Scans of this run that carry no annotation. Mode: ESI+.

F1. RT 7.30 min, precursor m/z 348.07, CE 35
# peak_mz,Int. %
136.09,100
119.21,5

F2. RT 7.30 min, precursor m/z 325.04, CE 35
# peak_mz,Int. %
97.08,100
268.17,78
213.10,33
212.47,17
269.22,15
227.14,12
194.48,5
112.23,3

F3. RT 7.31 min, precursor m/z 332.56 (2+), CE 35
# peak_mz,Int. %
123.06,100
541.90,92
523.99,48
170.13,8
136.09,6
232.12,5
152.14,4
314.04,3
428.00,3

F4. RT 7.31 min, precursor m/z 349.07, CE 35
# peak_mz,Int. %
136.11,100
137.13,10
119.09,5

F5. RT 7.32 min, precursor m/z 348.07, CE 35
# peak_mz,Int. %
136.10,100
119.07,5

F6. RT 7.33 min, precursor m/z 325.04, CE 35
# peak_mz,Int. %
268.14,100
97.17,22
269.13,18
213.03,9
207.10,8
212.35,6
118.13,3
227.17,3

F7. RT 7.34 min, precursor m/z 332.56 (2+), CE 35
# peak_mz,Int. %
123.07,100
541.93,85
523.94,44
232.20,8
318.15,5
136.22,5
170.08,4
428.03,4
314.23,3

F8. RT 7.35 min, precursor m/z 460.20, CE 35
# peak_mz,Int. %
297.83,100
280.08,83
324.97,49
288.80,40
162.95,20
324.33,19
279.43,16
245.21,15
297.21,14
145.08,13
306.77,11
342.70,9
441.75,8
330.01,8
442.72,7
259.14,5
246.19,5
258.54,5
271.06,5
276.92,3
276.00,3
407.18,3

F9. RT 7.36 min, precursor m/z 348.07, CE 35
# peak_mz,Int. %
136.07,100
119.20,7
332.07,5

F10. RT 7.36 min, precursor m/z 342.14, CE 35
# peak_mz,Int. %
118.19,100
309.98,16
274.03,15
144.16,7
180.26,5
324.02,4

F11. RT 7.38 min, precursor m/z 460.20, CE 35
# peak_mz,Int. %
297.89,100
280.03,74
324.79,72
289.03,39
163.09,22
145.05,18
258.62,15
442.20,13
306.61,12
245.21,10
330.20,9
297.14,9
276.84,6
342.81,5
331.16,4
271.04,4
441.60,3
275.13,3

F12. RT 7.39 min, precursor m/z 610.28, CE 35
# peak_mz,Int. %
448.20,100
397.23,93
398.32,24
577.22,21
449.18,18
195.07,17
365.23,13
436.08,12
368.22,11
236.15,10
578.23,9
366.32,5
224.11,4
369.29,3

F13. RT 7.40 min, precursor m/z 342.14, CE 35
# peak_mz,Int. %
118.18,100
309.95,14
274.14,13
324.06,5
144.21,5
245.10,4

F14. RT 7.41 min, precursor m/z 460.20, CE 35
# peak_mz,Int. %
298.06,100
297.42,83
280.20,72
325.03,61
279.57,56
288.92,51
324.38,40
163.08,34
306.70,24
442.16,23
330.21,15
144.98,15
246.26,8
258.79,6
276.40,6
343.05,5
245.18,5
241.61,4
424.05,4
262.32,4
413.88,4
330.98,4
228.99,3
235.23,3
253.11,3

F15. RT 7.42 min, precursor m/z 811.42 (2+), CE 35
# peak_mz,Int. %
736.54,100
680.03,74
666.06,24
1164.53,20
722.58,18
737.36,18
788.05,16
1165.46,14
680.97,11
1221.45,11
1065.39,10
793.48,9
1222.49,8
728.12,7
1066.43,6
1166.45,5
666.98,4
994.41,4
308.26,3
723.41,3
788.84,3

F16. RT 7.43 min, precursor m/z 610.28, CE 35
# peak_mz,Int. %
448.19,100
397.22,98
398.23,27
577.20,24
449.22,23
195.12,19
365.18,14
436.03,14
368.06,11
236.17,9
578.26,9
366.26,5
224.22,4
591.34,3
174.14,3
592.26,3

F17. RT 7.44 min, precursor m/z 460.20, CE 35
# peak_mz,Int. %
297.89,100
280.01,99
324.83,63
288.98,30
162.76,22
297.27,21
145.07,19
306.91,13
258.68,11
279.11,10
330.93,8
324.09,7
288.29,6
342.76,6
276.67,5
441.94,5
271.01,5
246.02,4
328.04,4
415.45,3

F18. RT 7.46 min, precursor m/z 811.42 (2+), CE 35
# peak_mz,Int. %
737.02,100
736.31,80
680.47,64
679.71,58
665.98,33
788.09,29
722.66,29
1164.48,27
1165.46,21
1221.49,16
1065.38,14
1222.49,13
793.57,13
994.42,9
1066.44,9
727.69,7
666.95,7
1223.44,7
308.30,6
995.47,6
1166.56,5
788.93,5
792.80,5
728.58,5
723.52,4
681.36,4
657.67,4
671.86,4

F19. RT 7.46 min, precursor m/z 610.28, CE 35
# peak_mz,Int. %
397.27,100
448.13,99
577.24,26
449.17,24
398.28,22
195.11,18
436.05,15
365.22,14
368.20,11
236.18,9
578.21,9
366.31,5
592.19,3
174.16,3
224.20,3

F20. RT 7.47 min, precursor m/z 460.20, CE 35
# peak_mz,Int. %
297.95,100
324.95,62
280.23,49
279.50,46
288.99,21
258.81,19
145.02,18
162.90,16
297.28,11
342.66,10
288.32,9
324.34,7
441.97,6
276.28,6
306.92,5
246.91,4
271.02,4
262.08,4
330.10,3

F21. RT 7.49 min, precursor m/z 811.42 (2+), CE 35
# peak_mz,Int. %
736.56,100
680.61,42
679.79,37
737.37,20
722.69,19
1164.43,17
788.50,16
666.50,15
1165.40,13
665.78,10
1221.49,10
787.85,9
1065.41,8
1222.56,8
793.10,7
1066.36,6
1166.35,5
794.13,5
994.40,5
727.76,4
723.62,4
308.18,3
1223.45,3

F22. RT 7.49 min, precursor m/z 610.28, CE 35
# peak_mz,Int. %
448.15,100
397.22,92
577.27,24
398.22,23
449.17,22
195.23,18
365.19,13
436.17,12
368.15,12
236.26,9
578.24,9
366.27,5
174.21,4
224.13,3

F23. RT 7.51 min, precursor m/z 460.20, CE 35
# peak_mz,Int. %
297.83,100
280.02,58
324.71,44
288.96,23
145.15,20
163.00,19
441.87,13
329.94,7
323.83,7
258.24,6
442.84,5
307.00,5
245.33,4
270.93,4
147.13,3
252.95,3

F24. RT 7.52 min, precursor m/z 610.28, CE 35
# peak_mz,Int. %
448.13,100
397.20,94
577.16,23
398.22,22
449.15,22
195.13,18
365.23,14
436.11,14
368.19,11
236.14,9
578.26,8
366.29,5
434.17,4
174.24,3

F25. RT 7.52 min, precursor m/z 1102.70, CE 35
# peak_mz,Int. %
666.22,100
665.21,80
1084.59,41
648.28,31
486.21,30
1044.35,28
647.25,25
608.23,15
892.38,14
485.21,13
607.24,12
893.39,9
1083.71,8
514.24,7
487.24,7
971.42,7
504.10,6
746.42,6
339.03,6
989.44,5
970.57,5
391.15,5
599.12,5
371.99,5
874.40,5
632.18,4
357.09,4
633.36,3

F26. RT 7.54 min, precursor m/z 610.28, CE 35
# peak_mz,Int. %
448.19,100
397.23,93
449.15,24
398.21,23
577.23,22
195.07,16
365.26,12
436.05,11
368.21,11
236.17,9
578.26,7
366.28,5
174.16,4
437.09,4
434.24,3

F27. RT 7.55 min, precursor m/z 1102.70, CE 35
# peak_mz,Int. %
666.29,100
665.19,68
1084.64,46
1044.49,33
648.29,24
647.50,19
486.31,19
485.23,14
893.10,10
339.19,9
892.27,8
607.26,8
608.16,7
536.33,6
971.51,5
487.09,5
392.28,4
504.21,4
599.25,4
875.37,4
391.06,4
835.47,4
514.23,4
746.43,3
1043.07,3
874.59,3

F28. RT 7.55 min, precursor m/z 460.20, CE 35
# peak_mz,Int. %
298.06,100
280.16,96
324.40,67
297.45,61
279.51,54
145.06,48
288.99,38
162.88,36
307.23,34
331.03,32
342.84,30
441.99,25
389.15,24
424.67,22
288.35,21
370.06,21
325.00,20
406.65,10
395.32,9
258.17,9
245.18,8
443.27,8
415.55,8
258.78,7
316.35,7
428.33,6
325.95,5
275.38,5

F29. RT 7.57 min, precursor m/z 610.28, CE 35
# peak_mz,Int. %
448.17,100
397.15,95
398.30,23
577.23,22
449.31,21
195.14,18
365.18,13
368.10,12
436.15,11
236.26,9
578.23,9
366.15,5
174.17,4
224.20,4

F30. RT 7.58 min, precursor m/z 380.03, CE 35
# peak_mz,Int. %
312.00,100
311.20,37
309.99,6

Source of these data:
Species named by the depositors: Spinacia oleracea
Mass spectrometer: LTQ-FT (Thermo Fisher Scientific)
Sample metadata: cultivar: Nihon; tissue: leaf; organism: Spinacia oleracea
Repository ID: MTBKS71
